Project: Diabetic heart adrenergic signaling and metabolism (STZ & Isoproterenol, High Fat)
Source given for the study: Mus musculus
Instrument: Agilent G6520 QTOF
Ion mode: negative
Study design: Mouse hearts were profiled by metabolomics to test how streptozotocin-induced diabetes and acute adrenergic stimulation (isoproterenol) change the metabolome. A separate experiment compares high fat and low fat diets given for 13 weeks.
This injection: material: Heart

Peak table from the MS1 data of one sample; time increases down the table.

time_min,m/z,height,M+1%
30.77,561.294,1.2e3,-
30.77,212.068,9.2e2,-
30.77,276.915,8.4e2,-
30.77,327.013,7.4e2,-
30.79,335.884,7.7e2,-
30.82,241.199,6.6e2,-
30.84,141.005,6.9e2,-
30.84,637.183,6.4e2,-
30.85,230.973,8.6e2,-
30.85,515.259,8.4e2,-
30.85,230.902,6.5e2,-
30.87,316.863,1.1e3,-
30.87,192.057,7.9e2,-
30.87,290.042,7.0e2,-
30.87,479.151,6.9e2,-
30.87,445.202,6.7e2,-
30.88,991.913,9.0e2,-
30.90,314.887,1.1e3,-
30.90,489.254,6.5e2,-
30.92,176.883,1.2e3,-
30.92,637.178,8.9e2,-
30.92,261.112,7.3e2,-
30.92,447.245,6.9e2,-
30.93,260.904,1.0e3,-
30.93,253.006,8.2e2,-
30.93,433.268,7.9e2,-
30.95,358.858,6.9e2,-
30.95,284.253,6.4e2,-
30.97,259.908,1.1e3,-
30.97,600.211,6.7e2,-
30.97,311.150,6.5e2,-
30.98,396.840,7.7e2,-
30.98,302.910,6.6e2,-
31.00,327.007,1.0e3,-
31.00,193.044,8.4e2,-
31.02,519.088,9.1e2,-
31.02,171.124,7.7e2,-
31.02,195.017,7.5e2,-
31.02,432.235,7.1e2,-
31.03,263.088,6.9e2,-
31.03,372.122,6.8e2,-
31.03,339.015,6.7e2,-
31.05,259.905,1.1e3,-
31.05,380.956,9.5e2,-
31.05,332.894,7.7e2,-
31.05,280.887,7.2e2,-
31.05,380.878,7.0e2,-
31.05,329.076,6.5e2,-
31.08,256.222,9.7e2,-
31.08,212.068,9.0e2,-
31.08,280.967,9.0e2,-
31.10,422.207,1.2e3,-
31.10,345.070,1.1e3,-
31.10,327.012,7.5e2,-
31.10,1004.970,7.5e2,-
31.12,156.938,9.5e2,-
31.12,291.084,7.6e2,-
31.12,293.161,7.4e2,-
31.15,274.865,8.1e2,-
31.15,265.012,7.0e2,-
31.17,422.209,1.0e3,-
31.17,330.955,1.0e3,-
31.17,138.931,7.6e2,-
31.18,515.257,8.8e2,-
31.18,209.052,7.3e2,-
31.18,253.005,6.7e2,-
31.20,261.041,7.5e2,-
31.20,416.241,6.6e2,-
31.22,230.903,8.8e2,-
31.22,330.961,7.6e2,-
31.22,339.013,7.1e2,-
31.23,380.956,9.2e2,-
31.25,327.010,8.6e2,-
31.25,828.953,7.7e2,-
31.27,132.859,8.6e2,-
31.27,311.892,7.1e2,-
31.27,334.130,6.6e2,-
31.28,259.908,1.0e3,-
31.28,314.891,8.8e2,-
31.30,274.036,1.1e3,-
31.30,120.027,8.0e2,-
31.32,600.210,7.7e2,-
31.32,337.876,6.6e2,-
31.33,292.871,1.0e3,-
31.33,230.901,9.8e2,-
31.33,430.953,9.1e2,-
31.35,380.881,7.5e2,-
31.37,292.877,1.0e3,-
31.37,330.962,9.3e2,-
31.37,209.055,7.1e2,-
31.38,156.937,8.8e2,-
31.38,444.112,7.5e2,-
31.38,265.014,6.7e2,-
31.40,302.909,6.7e2,-
31.42,256.221,7.5e2,-
31.42,291.083,6.5e2,-
31.42,197.795,6.4e2,-
31.43,636.185,7.5e2,-
31.47,234.983,7.6e2,-
31.47,202.043,7.6e2,-
